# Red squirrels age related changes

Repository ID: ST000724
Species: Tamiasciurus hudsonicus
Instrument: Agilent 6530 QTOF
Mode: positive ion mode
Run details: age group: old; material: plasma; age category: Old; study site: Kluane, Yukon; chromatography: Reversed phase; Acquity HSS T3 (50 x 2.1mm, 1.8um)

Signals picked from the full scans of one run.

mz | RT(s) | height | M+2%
700.408 | 1337 | 3.2e3 | -
576.292 | 1337 | 3.2e3 | -
840.509 | 1337 | 3.0e3 | -
727.458 | 1337 | 1.7e4 | -
632.356 | 1337 | 1.1e4 | -
275.635 | 1337 | 7.9e3 | -
580.299 | 1337 | 7.3e3 | -
277.136 | 1337 | 6.3e3 | -
535.301 | 1337 | 4.6e3 | -
571.358 | 1337 | 4.3e3 | -
526.806 | 1337 | 4.3e3 | -
771.481 | 1338 | 1.5e4 | -
297.148 | 1338 | 1.4e4 | -
765.986 | 1338 | 1.4e4 | -
277.632 | 1338 | 7.5e3 | -
815.518 | 1338 | 6.7e3 | -
523.800 | 1338 | 6.1e3 | -
479.325 | 1338 | 3.1e3 | -
771.965 | 1338 | 1.8e4 | -
770.965 | 1338 | 7.8e3 | -
598.267 | 1338 | 3.3e3 | -
995.685 | 1339 | 1.7e4 | -
859.550 | 1339 | 4.7e3 | -
903.561 | 1339 | 3.0e3 | -
567.283 | 1340 | 1.7e4 | -
949.624 | 1340 | 9.5e3 | -
526.303 | 1340 | 5.4e3 | -
534.306 | 1340 | 4.6e3 | -
606.360 | 1340 | 4.3e3 | -
971.609 | 1340 | 3.7e3 | 46
562.331 | 1340 | 3.5e3 | -
276.634 | 1340 | 1.9e4 | -
655.336 | 1340 | 1.6e4 | 25
775.986 | 1340 | 6.9e3 | -
298.146 | 1340 | 6.7e3 | -
528.823 | 1340 | 5.8e3 | -
476.279 | 1340 | 4.8e3 | -
537.309 | 1340 | 4.6e3 | -
770.458 | 1340 | 3.6e3 | -
778.996 | 1340 | 3.4e3 | -
538.308 | 1340 | 3.3e3 | -
975.642 | 1340 | 3.3e3 | -
494.296 | 1340 | 3.2e3 | -
785.464 | 1340 | 3.1e3 | -
275.135 | 1340 | 3.0e3 | -
784.975 | 1340 | 2.9e3 | -
580.351 | 1341 | 1.2e4 | -
699.364 | 1341 | 1.2e4 | -
787.986 | 1341 | 7.8e3 | -
634.375 | 1341 | 4.6e3 | -
507.317 | 1341 | 4.2e3 | -
787.430 | 1341 | 4.1e3 | -
297.240 | 1341 | 3.8e3 | -
796.972 | 1341 | 3.7e3 | -
790.991 | 1341 | 3.5e3 | -
536.303 | 1341 | 3.3e3 | -
874.579 | 1341 | 9.6e3 | 36
788.474 | 1341 | 8.2e3 | -
743.390 | 1341 | 7.7e3 | -
858.576 | 1341 | 6.9e3 | -
549.808 | 1341 | 5.5e3 | -
481.311 | 1341 | 3.8e3 | -
812.992 | 1341 | 3.6e3 | -
874.571 | 1342 | 9.2e3 | 38
565.329 | 1342 | 7.9e3 | -
564.329 | 1342 | 5.2e3 | -
300.641 | 1342 | 3.9e3 | -
517.366 | 1342 | 3.5e3 | -
738.439 | 1342 | 3.4e3 | -
586.314 | 1342 | 3.3e3 | -
856.541 | 1342 | 3.0e3 | -
728.437 | 1342 | 2.7e3 | -
504.313 | 1342 | 1.6e4 | -
301.642 | 1342 | 9.8e3 | -
325.652 | 1342 | 6.1e3 | -
784.439 | 1342 | 5.2e3 | -
574.318 | 1342 | 4.2e3 | -
302.640 | 1342 | 4.1e3 | -
589.336 | 1342 | 4.0e3 | -
726.427 | 1342 | 3.9e3 | -
331.226 | 1342 | 3.6e3 | -
326.651 | 1342 | 3.4e3 | -
598.324 | 1342 | 3.1e3 | -
672.401 | 1342 | 2.9e3 | -
888.541 | 1342 | 2.8e3 | -
676.415 | 1343 | 1.4e4 | -
316.665 | 1343 | 1.3e4 | -
317.247 | 1343 | 1.1e4 | -
534.351 | 1343 | 8.6e3 | -
341.266 | 1343 | 8.2e3 | -
664.412 | 1343 | 6.8e3 | -
832.557 | 1343 | 6.0e3 | -
651.394 | 1343 | 4.6e3 | -
447.308 | 1343 | 4.4e3 | -
116.986 | 1343 | 4.0e3 | -
556.335 | 1343 | 3.6e3 | -
285.223 | 1343 | 3.5e3 | -
299.258 | 1343 | 3.5e3 | -
332.679 | 1343 | 3.4e3 | -
642.383 | 1343 | 3.0e3 | -
597.371 | 1343 | 3.0e3 | -
826.499 | 1343 | 2.9e3 | -
786.454 | 1343 | 2.8e3 | -
718.428 | 1343 | 1.6e4 | -
385.293 | 1343 | 1.3e4 | -
141.959 | 1343 | 9.6e3 | -
740.413 | 1343 | 8.1e3 | -
644.386 | 1343 | 7.2e3 | -
750.445 | 1343 | 5.9e3 | 37
622.374 | 1343 | 5.7e3 | -
304.655 | 1343 | 5.6e3 | -
309.239 | 1343 | 5.4e3 | -
702.413 | 1343 | 4.3e3 | -
142.990 | 1343 | 4.0e3 | -
351.252 | 1343 | 3.4e3 | -
620.382 | 1343 | 3.1e3 | -
126.986 | 1343 | 3.0e3 | -
707.423 | 1343 | 2.9e3 | -
834.582 | 1344 | 1.3e4 | -
818.586 | 1344 | 1.1e4 | -
140.995 | 1344 | 9.6e3 | -
302.245 | 1344 | 9.3e3 | -
690.406 | 1344 | 8.7e3 | -
644.394 | 1344 | 8.1e3 | -
714.409 | 1344 | 6.7e3 | 62
668.409 | 1344 | 6.3e3 | -
760.444 | 1344 | 5.8e3 | -
772.439 | 1344 | 5.7e3 | -
335.255 | 1344 | 5.7e3 | -
660.404 | 1344 | 5.6e3 | -
846.527 | 1344 | 5.0e3 | -
748.441 | 1344 | 4.6e3 | -
742.427 | 1344 | 4.3e3 | -
758.448 | 1344 | 3.9e3 | -
908.538 | 1344 | 3.6e3 | -
167.012 | 1344 | 3.4e3 | -
305.244 | 1344 | 3.2e3 | -
359.252 | 1344 | 3.0e3 | -
352.320 | 1344 | 2.9e3 | -
764.452 | 1344 | 2.8e3 | -
429.319 | 1344 | 1.6e4 | -
658.373 | 1344 | 1.5e4 | -
528.327 | 1344 | 1.4e4 | -
692.413 | 1344 | 1.1e4 | -
530.350 | 1344 | 8.5e3 | -
361.228 | 1344 | 6.6e3 | -
693.426 | 1344 | 5.2e3 | -
754.431 | 1344 | 4.5e3 | -
453.337 | 1344 | 3.6e3 | -
602.304 | 1344 | 3.0e3 | -
531.361 | 1344 | 3.0e3 | -
609.378 | 1344 | 2.9e3 | -
471.348 | 1345 | 1.6e4 | 76
343.193 | 1345 | 1.5e4 | -
533.836 | 1345 | 4.7e3 | -
553.330 | 1345 | 4.3e3 | -
794.503 | 1345 | 3.6e3 | -
282.652 | 1345 | 3.0e3 | -
810.988 | 1346 | 1.3e4 | -
805.009 | 1346 | 1.2e4 | -
549.318 | 1346 | 1.1e4 | -
517.373 | 1346 | 9.7e3 | -
561.386 | 1346 | 7.1e3 | -
548.814 | 1346 | 4.9e3 | -
290.641 | 1346 | 1.3e4 | -
288.642 | 1346 | 9.6e3 | -
288.143 | 1346 | 3.8e3 | -
809.489 | 1346 | 3.3e3 | -
605.423 | 1347 | 6.2e3 | -
520.808 | 1347 | 4.8e3 | -
780.980 | 1347 | 3.4e3 | -
355.283 | 1347 | 6.5e3 | -
617.280 | 1347 | 4.1e3 | -
337.273 | 1347 | 3.9e3 | -
612.328 | 1347 | 3.5e3 | -
972.665 | 1347 | 3.4e3 | -
843.584 | 1347 | 3.1e3 | -
970.670 | 1348 | 1.5e4 | -
449.324 | 1348 | 1.3e4 | -
427.342 | 1348 | 8.4e3 | -
535.332 | 1348 | 7.1e3 | -
606.356 | 1348 | 6.4e3 | -
259.633 | 1348 | 5.2e3 | -
816.478 | 1348 | 4.3e3 | -
737.493 | 1348 | 3.5e3 | -
306.190 | 1348 | 2.9e3 | -
513.357 | 1348 | 1.4e4 | -
536.362 | 1348 | 5.3e3 | -
676.419 | 1349 | 1.3e4 | -
145.954 | 1349 | 1.3e4 | -
642.376 | 1349 | 1.3e4 | -
186.981 | 1349 | 1.1e4 | -
99.969 | 1349 | 1.1e4 | -
768.457 | 1349 | 7.1e3 | -
638.402 | 1349 | 6.8e3 | -
329.673 | 1349 | 6.2e3 | -
514.353 | 1349 | 5.7e3 | -
660.397 | 1349 | 5.5e3 | -
610.376 | 1349 | 4.5e3 | -
293.663 | 1349 | 2.9e3 | -
